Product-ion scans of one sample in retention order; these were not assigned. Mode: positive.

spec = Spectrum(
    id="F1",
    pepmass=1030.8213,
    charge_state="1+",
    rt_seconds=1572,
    ms2={504.4160: 346, 522.4288: 255, 692.6262: 95, 748.6408: 91, 766.6246: 999, 847.9713: 154, 970.7241: 81, 971.8890: 132, 984.8438: 118, 989.7999: 72, 1000.7148: 118, 1001.6965: 69, 1012.8219: 229, 1013.6590: 188}
)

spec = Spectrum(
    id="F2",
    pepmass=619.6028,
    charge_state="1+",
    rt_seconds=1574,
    ms2={141.1723: 120, 155.1816: 268, 169.2015: 218, 183.1084: 204, 211.2219: 119, 253.2949: 175, 263.3156: 215, 281.2091: 599, 291.2543: 257, 309.2809: 476, 351.4088: 268, 369.4430: 999, 379.4253: 258, 601.6244: 233}
)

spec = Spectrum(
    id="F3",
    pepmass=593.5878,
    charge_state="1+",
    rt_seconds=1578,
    ms2={141.0836: 284, 155.0756: 367, 169.0643: 343, 197.2338: 204, 225.2360: 301, 263.2678: 286, 281.2081: 999, 297.2636: 221, 309.2922: 465, 310.2791: 162, 319.3365: 265, 337.3544: 456, 575.6110: 570, 576.6155: 316}
)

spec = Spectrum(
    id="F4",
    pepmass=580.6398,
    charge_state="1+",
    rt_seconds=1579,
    ms2={268.3294: 61, 296.3609: 192, 562.7419: 999, 563.7469: 208}
)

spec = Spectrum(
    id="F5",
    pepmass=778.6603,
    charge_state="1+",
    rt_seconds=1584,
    ms2={171.1205: 111, 184.0743: 108, 209.0119: 255, 221.0486: 373, 225.0076: 137, 227.0227: 138, 237.0436: 999, 239.0590: 665, 243.0177: 153, 253.0391: 747, 255.0546: 314, 271.0496: 623, 387.2970: 105, 507.4414: 266}
)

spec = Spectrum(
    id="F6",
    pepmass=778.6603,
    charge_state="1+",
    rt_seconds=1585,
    ms2={731.5627: 74, 743.6118: 999, 744.4194: 31, 760.7863: 168, 761.6327: 304, 778.6623: 61}
)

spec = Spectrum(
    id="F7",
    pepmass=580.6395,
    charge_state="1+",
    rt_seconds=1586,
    ms2={296.3533: 219, 562.7159: 999, 563.6954: 374}
)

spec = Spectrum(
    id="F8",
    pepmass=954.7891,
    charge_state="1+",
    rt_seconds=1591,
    ms2={251.2526: 164, 504.4404: 439, 662.4960: 103, 672.6082: 157, 690.6854: 999, 716.6033: 146, 718.8320: 90, 719.5729: 96, 771.7611: 208, 894.7372: 114, 895.8148: 240, 896.7584: 98, 937.1849: 148, 945.7208: 149}
)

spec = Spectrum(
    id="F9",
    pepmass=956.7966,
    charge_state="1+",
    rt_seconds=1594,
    ms2={477.4725: 55, 478.1941: 51, 506.2368: 113, 673.6893: 59, 691.6844: 100, 692.8086: 54, 702.5660: 79, 720.9628: 97, 895.1341: 64, 910.7214: 999, 911.8837: 126, 913.7430: 63, 938.9085: 513, 939.9261: 210}
)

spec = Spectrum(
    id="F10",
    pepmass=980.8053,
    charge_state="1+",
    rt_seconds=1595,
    ms2={476.3557: 170, 522.3959: 51, 698.6088: 90, 716.4663: 283, 744.5741: 77, 797.3772: 194, 798.1002: 122, 848.9803: 50, 896.1658: 86, 920.7972: 431, 921.7460: 999, 953.0599: 49, 963.1673: 88, 963.7888: 79}
)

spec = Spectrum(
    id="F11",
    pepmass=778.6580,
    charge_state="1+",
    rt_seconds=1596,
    ms2={479.4434: 79, 493.4547: 44, 505.4529: 34, 507.4581: 175, 519.5042: 31, 521.6048: 66, 523.5307: 37, 533.4619: 38, 535.5049: 75, 561.4936: 36, 731.5847: 75, 743.5807: 999, 760.7675: 163, 761.6241: 359}
)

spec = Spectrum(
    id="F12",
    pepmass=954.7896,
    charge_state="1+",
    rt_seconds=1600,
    ms2={251.3164: 151, 476.4172: 323, 477.0747: 235, 494.4984: 194, 504.5285: 328, 522.5796: 206, 524.4808: 183, 672.9454: 387, 690.6966: 488, 718.6381: 999, 734.5908: 153, 882.5803: 164, 937.8913: 351, 939.5749: 233}
)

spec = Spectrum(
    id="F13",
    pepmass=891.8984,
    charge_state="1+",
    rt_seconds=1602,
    ms2={268.3012: 88, 338.3073: 174, 341.3540: 999, 342.3572: 55, 605.6009: 778, 606.6038: 80, 891.9009: 31}
)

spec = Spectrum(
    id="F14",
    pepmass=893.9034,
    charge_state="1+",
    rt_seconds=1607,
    ms2={268.3009: 98, 269.3043: 92, 338.3069: 175, 339.3104: 196, 340.3135: 63, 341.3539: 899, 342.3571: 999, 343.3604: 298, 605.6005: 166, 606.6035: 727, 607.6064: 763, 893.9110: 45}
)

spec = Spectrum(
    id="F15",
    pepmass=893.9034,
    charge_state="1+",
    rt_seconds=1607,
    ms2={268.3173: 42, 269.3096: 34, 341.4158: 590, 342.3989: 574, 343.4166: 167, 605.7252: 350, 606.6899: 999, 607.6548: 738}
)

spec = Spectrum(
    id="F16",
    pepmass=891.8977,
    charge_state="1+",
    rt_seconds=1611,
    ms2={268.3011: 82, 338.3069: 167, 341.3537: 999, 605.6003: 790, 891.9008: 34}
)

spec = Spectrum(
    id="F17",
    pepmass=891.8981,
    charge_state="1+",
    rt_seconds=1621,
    ms2={268.3011: 96, 338.3071: 191, 341.3539: 999, 605.6008: 775}
)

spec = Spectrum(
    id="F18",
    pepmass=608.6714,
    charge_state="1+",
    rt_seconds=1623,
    ms2={296.3538: 238, 352.4324: 290, 590.7558: 999, 591.7261: 339}
)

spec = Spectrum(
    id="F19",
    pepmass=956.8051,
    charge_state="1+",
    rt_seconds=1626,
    ms2={450.4097: 58, 478.4722: 397, 496.4363: 231, 644.6823: 65, 672.7236: 48, 700.6156: 199, 718.6647: 999, 746.7814: 57, 773.8694: 95, 855.0165: 44, 897.5770: 34, 910.7789: 344, 926.8500: 36, 939.0036: 193}
)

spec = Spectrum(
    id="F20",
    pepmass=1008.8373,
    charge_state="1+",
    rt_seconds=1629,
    ms2={504.4070: 96, 670.8128: 33, 726.6126: 73, 744.7103: 177, 772.8217: 69, 823.8925: 42, 824.8386: 84, 825.8950: 160, 911.6968: 38, 948.7587: 166, 949.8823: 999, 950.7797: 37, 990.8026: 157, 991.8487: 67}
)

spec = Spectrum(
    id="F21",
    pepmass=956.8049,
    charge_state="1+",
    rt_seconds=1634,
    ms2={494.5508: 260, 509.6777: 198, 590.6485: 177, 672.5715: 298, 692.6055: 365, 700.6670: 336, 704.3813: 363, 718.6825: 999, 746.5634: 170, 760.0706: 185, 841.8448: 309, 896.8052: 260, 910.8735: 778, 939.0679: 659}
)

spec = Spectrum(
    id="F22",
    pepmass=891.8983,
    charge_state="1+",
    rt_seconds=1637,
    ms2={268.3011: 91, 338.3070: 192, 341.3538: 999, 605.6006: 769}
)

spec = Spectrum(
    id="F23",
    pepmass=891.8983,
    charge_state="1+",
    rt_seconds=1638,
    ms2={268.2673: 41, 341.3536: 656, 605.6221: 999, 606.4141: 47}
)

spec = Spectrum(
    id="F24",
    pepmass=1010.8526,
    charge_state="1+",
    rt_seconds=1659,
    ms2={417.8627: 29, 503.4476: 34, 504.4284: 168, 522.3965: 208, 717.7132: 32, 728.8319: 85, 746.7906: 432, 754.3745: 29, 772.8661: 35, 827.9280: 147, 951.8629: 138, 962.8817: 52, 992.8794: 65, 1010.8641: 999}
)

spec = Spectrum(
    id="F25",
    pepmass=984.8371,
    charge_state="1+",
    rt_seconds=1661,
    ms2={478.4639: 7, 496.4814: 10, 728.7490: 15, 731.6534: 9, 732.6436: 13, 733.5347: 14, 746.6606: 14, 801.9642: 6, 938.8276: 6, 984.8343: 999}
)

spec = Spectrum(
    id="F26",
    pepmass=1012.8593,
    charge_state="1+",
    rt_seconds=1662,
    ms2={461.5360: 286, 504.4972: 712, 505.6030: 297, 506.3249: 345, 606.6685: 305, 730.7015: 668, 746.9058: 296, 747.9194: 999, 748.7100: 900, 761.0712: 291, 954.2015: 666, 955.0562: 778, 966.9189: 403, 969.8680: 556}
)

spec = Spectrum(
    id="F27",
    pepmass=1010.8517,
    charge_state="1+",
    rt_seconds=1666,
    ms2={504.4294: 685, 522.4526: 390, 702.5253: 187, 728.8431: 505, 746.6645: 999, 759.4376: 117, 825.7967: 198, 827.8569: 516, 828.4604: 115, 951.8033: 242, 952.8401: 264, 992.8107: 163, 994.2130: 130, 1002.1389: 365}
)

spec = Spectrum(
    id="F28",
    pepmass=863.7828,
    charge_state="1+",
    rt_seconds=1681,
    ms2={563.6062: 577, 564.5592: 999, 565.5240: 33, 575.5760: 255, 576.5690: 409, 577.5681: 40, 578.6136: 39, 590.6343: 49, 591.6320: 216, 592.5836: 506, 603.5694: 154, 604.6064: 307, 846.7516: 293}
)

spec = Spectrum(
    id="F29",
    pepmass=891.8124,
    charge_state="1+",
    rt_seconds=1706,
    ms2={95.0845: 36, 268.3024: 64, 311.2392: 32, 338.3054: 153, 341.3539: 999, 591.5380: 52, 592.5430: 92, 603.5380: 56, 604.5452: 37, 605.6009: 698, 609.5287: 30}
)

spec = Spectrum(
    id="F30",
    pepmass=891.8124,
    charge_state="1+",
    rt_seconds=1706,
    ms2={341.4001: 637, 563.6955: 102, 590.8671: 32, 591.7067: 166, 592.6218: 356, 603.6852: 78, 604.6591: 177, 605.6854: 999, 606.5928: 31, 609.5311: 85, 873.8738: 39, 874.9064: 108}
)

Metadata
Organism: Homo sapiens
Instrument: LTQ Orbitrap Velos
This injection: genotype: empty vector control; strain: HEK293T cell line; method: positive ion mode lipidomics, LC-MS/MS; material: cultured cells (lipid extract)
Project: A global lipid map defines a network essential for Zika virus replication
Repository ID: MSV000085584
